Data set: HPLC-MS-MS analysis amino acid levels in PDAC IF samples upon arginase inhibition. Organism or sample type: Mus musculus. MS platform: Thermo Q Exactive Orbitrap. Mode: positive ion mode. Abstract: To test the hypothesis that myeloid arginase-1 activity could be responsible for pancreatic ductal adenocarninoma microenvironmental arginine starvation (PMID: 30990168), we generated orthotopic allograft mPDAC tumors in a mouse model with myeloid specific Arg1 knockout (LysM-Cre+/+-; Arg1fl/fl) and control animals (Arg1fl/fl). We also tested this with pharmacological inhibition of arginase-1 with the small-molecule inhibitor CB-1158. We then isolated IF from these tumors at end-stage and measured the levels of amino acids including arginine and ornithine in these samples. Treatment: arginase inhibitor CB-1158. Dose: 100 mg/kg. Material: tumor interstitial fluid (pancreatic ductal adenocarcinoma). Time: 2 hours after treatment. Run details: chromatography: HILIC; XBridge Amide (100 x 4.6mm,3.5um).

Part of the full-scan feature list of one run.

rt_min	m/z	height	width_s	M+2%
6.42	220.1365	1.3e5	7	-
6.42	452.3583	1.1e5	9	-
6.42	265.9734	9.0e4	11	-
6.42	249.9998	7.2e4	9	-
6.42	138.0912	6.4e4	11	-
6.42	233.0779	5.2e4	27	-
6.42	230.2476	3.4e4	7	-
6.44	285.2279	1.3e5	6	-
6.44	126.1276	1.2e5	10	-
6.44	304.2991	1.1e5	10	-
6.44	332.3306	9.4e4	14	-
6.44	151.0613	4.2e4	10	-
6.44	496.3383	3.8e4	11	-
6.44	306.9497	3.5e4	7	-
6.47	160.1330	3.6e5	9	-
6.47	304.2112	2.4e5	9	-
6.47	258.1697	9.7e4	14	-
6.47	341.1558	4.1e4	11	-
6.49	227.2226	8.8e5	26	-
6.49	200.9964	3.4e5	54	-
6.49	206.1146	2.9e5	9	-
6.49	158.0122	1.9e5	24	-
6.49	232.0489	1.2e5	10	-
6.49	115.0500	1.1e5	20	-
6.49	98.9748	1.1e5	49	-
6.49	181.0201	9.3e4	23	-
6.49	437.1924	8.8e4	13	-
6.49	245.1146	6.5e4	20	-
6.49	88.1120	6.3e4	13	-
6.49	206.1510	6.2e4	7	-
6.49	454.3415	5.7e4	7	-
6.49	390.3204	5.3e4	13	-
6.49	280.9536	5.0e4	17	-
6.49	411.2497	4.8e4	10	-
6.49	189.0883	4.5e4	7	-
6.49	252.9717	4.2e4	16	-
6.49	225.1342	3.9e4	17	-
6.49	241.9716	3.8e4	14	-
6.49	234.9612	3.5e4	13	-
6.52	199.0010	9.3e5	56	-
6.52	226.1910	1.4e5	7	-
6.52	191.0223	1.1e5	9	-
6.52	188.1754	9.6e4	26	-
6.52	175.0448	8.1e4	9	-
6.52	102.0912	6.6e4	60	-
6.52	191.0077	6.6e4	10	-
6.52	179.1312	6.3e4	6	-
6.52	206.9816	5.6e4	7	-
6.52	286.2484	5.5e4	29	-
6.52	358.0115	4.3e4	17	-
6.52	359.2279	3.8e4	17	-
6.54	294.9287	4.7e5	19	-
6.54	199.9989	3.6e5	54	-
6.54	297.9904	2.5e5	22	-
6.54	354.9404	9.9e4	17	-
6.54	338.9658	8.8e4	19	-
6.54	182.0257	7.3e4	23	-
6.54	214.9625	4.9e4	16	-
6.54	395.9671	4.2e4	13	-
6.54	216.0274	4.0e4	10	-
6.54	270.8844	3.8e4	28	-
6.56	278.9551	7.9e5	16	-
6.56	223.2729	7.5e5	27	-
6.56	218.9429	6.7e5	17	-
6.56	196.9521	5.4e5	20	-
6.56	174.1486	4.3e5	10	-
6.56	206.0771	3.3e5	23	-
6.56	185.0210	2.4e5	24	-
6.56	234.9168	2.4e5	17	-
6.56	339.0167	1.8e5	22	-
6.56	218.0332	1.8e5	23	-
6.56	319.1644	1.6e5	9	-
6.56	316.1608	1.4e5	9	-
6.56	222.2666	1.4e5	26	-
6.56	376.9314	1.3e5	13	-
6.56	232.2015	1.3e5	10	-
6.56	201.0260	1.2e5	23	-
6.56	94.9295	1.2e5	20	-
6.56	220.9410	1.1e5	14	-
6.56	280.1537	1.0e5	9	-
6.56	258.1081	8.5e4	10	-
6.56	89.1072	8.3e4	27	-
6.56	246.2303	8.3e4	13	-
6.56	166.0542	7.8e4	19	-
6.56	256.9731	7.0e4	19	-
6.56	316.9194	6.8e4	13	-
6.56	161.9925	6.8e4	11	-
6.56	436.9429	6.8e4	13	-
6.56	158.9956	6.7e4	20	-
6.56	323.0394	6.3e4	22	-
6.56	236.9149	6.2e4	14	-
6.56	379.9930	6.2e4	17	-
6.56	254.9106	5.7e4	17	-
6.56	146.1710	5.5e4	9	-
6.56	392.9053	4.6e4	10	-
6.56	227.0692	4.5e4	22	-
6.56	282.0129	4.5e4	20	-
6.59	122.0810	9.0e5	40	-
6.59	296.9268	9.2e4	19	-
6.59	124.0238	7.7e4	20	-
6.59	264.0532	7.4e4	10	-
6.59	176.8752	5.0e4	14	-
6.59	338.9760	4.9e4	13	-
6.59	144.9272	4.7e4	9	-
6.59	255.9890	4.1e4	16	-
6.61	211.2729	9.4e5	11	-
6.61	201.0647	2.8e5	8	-
6.61	112.1120	2.3e5	14	-
6.61	185.0909	2.1e5	8	-
6.61	378.0704	1.7e5	10	-
6.61	210.2666	1.5e5	10	-
6.61	224.0876	1.1e5	20	-
6.61	226.0816	9.8e4	8	-
6.61	204.2198	9.2e4	10	-
6.61	244.2492	7.6e4	9	-
6.61	75.0916	4.0e4	23	-
6.61	181.0389	3.6e4	7	-
6.63	196.9833	5.5e5	9	-
6.63	202.9690	5.3e5	16	-
6.63	200.0539	5.1e5	9	-
6.63	138.9381	4.9e5	20	-
6.63	163.1089	4.8e5	10	-
6.63	212.9572	4.4e5	9	-
6.63	311.0395	3.0e5	7	-
6.63	120.1032	2.7e5	10	-
6.63	284.1253	2.5e5	7	-
6.63	268.1514	1.9e5	9	-
6.63	175.9987	1.9e5	9	-
6.63	181.0099	1.9e5	9	-
6.63	235.0134	1.3e5	9	-
6.63	300.9456	1.0e5	13	-
6.63	295.0344	8.9e4	9	-
6.63	284.9718	7.8e4	11	-
6.63	160.9011	7.7e4	11	-
6.63	78.9556	7.4e4	14	-
6.63	259.2400	7.1e4	27	-
6.63	183.0242	6.7e4	24	-
6.63	332.9898	6.6e4	10	-
6.63	317.0160	6.3e4	7	-
6.63	214.9553	6.2e4	6	-
6.63	141.0049	6.1e4	23	-
6.63	344.9829	5.6e4	11	-
6.63	148.0423	5.2e4	16	-
6.63	339.2744	4.5e4	14	-
6.63	204.9670	4.5e4	8	-
6.63	263.0311	4.0e4	10	-
6.63	279.9584	4.0e4	16	-
6.63	264.9751	4.0e4	13	-
6.63	139.9877	3.8e4	30	-
6.63	186.0427	3.7e4	19	-
6.63	132.0767	3.5e4	20	-
6.63	119.0351	3.4e4	7	-
6.66	154.0720	5.9e5	9	-
6.66	183.0612	4.1e5	22	-
6.66	146.0186	3.6e5	19	-
6.66	225.0716	2.9e5	23	-
6.66	262.9810	2.9e5	17	-
6.66	180.9781	2.9e5	20	-
6.66	276.0400	2.5e5	9	-
6.66	186.9951	2.5e5	14	-
6.66	115.0630	2.2e5	10	-
6.66	169.1333	2.2e5	17	-
6.66	242.0525	2.0e5	22	-
6.66	184.0452	1.9e5	20	-
6.66	173.1166	1.7e5	7	-
6.66	295.0654	1.6e5	9	-
6.66	360.9577	1.5e5	13	-
6.66	178.0720	1.5e5	10	-
6.66	122.9642	1.3e5	19	-
6.66	206.0270	1.3e5	17	-
6.66	177.0744	1.2e5	7	-
6.66	122.0973	9.9e4	46	-
6.66	180.0424	8.3e4	7	-
6.66	227.9698	7.4e4	9	-
6.66	160.0248	7.1e4	6	-
6.66	356.9642	6.9e4	7	-
6.66	247.0035	6.9e4	14	-
6.66	377.1442	5.4e4	7	-
6.66	243.9436	5.2e4	9	-
6.66	180.9869	4.7e4	14	-
6.66	208.0747	4.7e4	20	-
6.66	202.0557	3.6e4	20	-
6.66	241.0253	3.5e4	18	-
6.66	143.9944	3.4e4	20	-
6.68	114.8926	3.9e5	33	-
6.68	121.0395	3.2e5	13	-
6.68	98.9186	2.8e5	13	-
6.68	111.0915	1.7e5	44	-
6.68	260.0438	1.6e5	23	-
6.68	86.0711	9.4e4	9	-
6.68	196.0959	9.3e4	7	-
6.68	188.1279	9.1e4	10	-
6.68	259.0598	7.3e4	23	-
6.68	116.8907	7.1e4	30	-
6.68	170.8540	6.9e4	24	-
6.68	254.9606	6.3e4	20	-
6.68	240.9992	5.7e4	17	-
6.68	180.0321	5.4e4	12	-
6.68	160.1158	5.1e4	46	-
6.68	204.0155	4.4e4	23	-
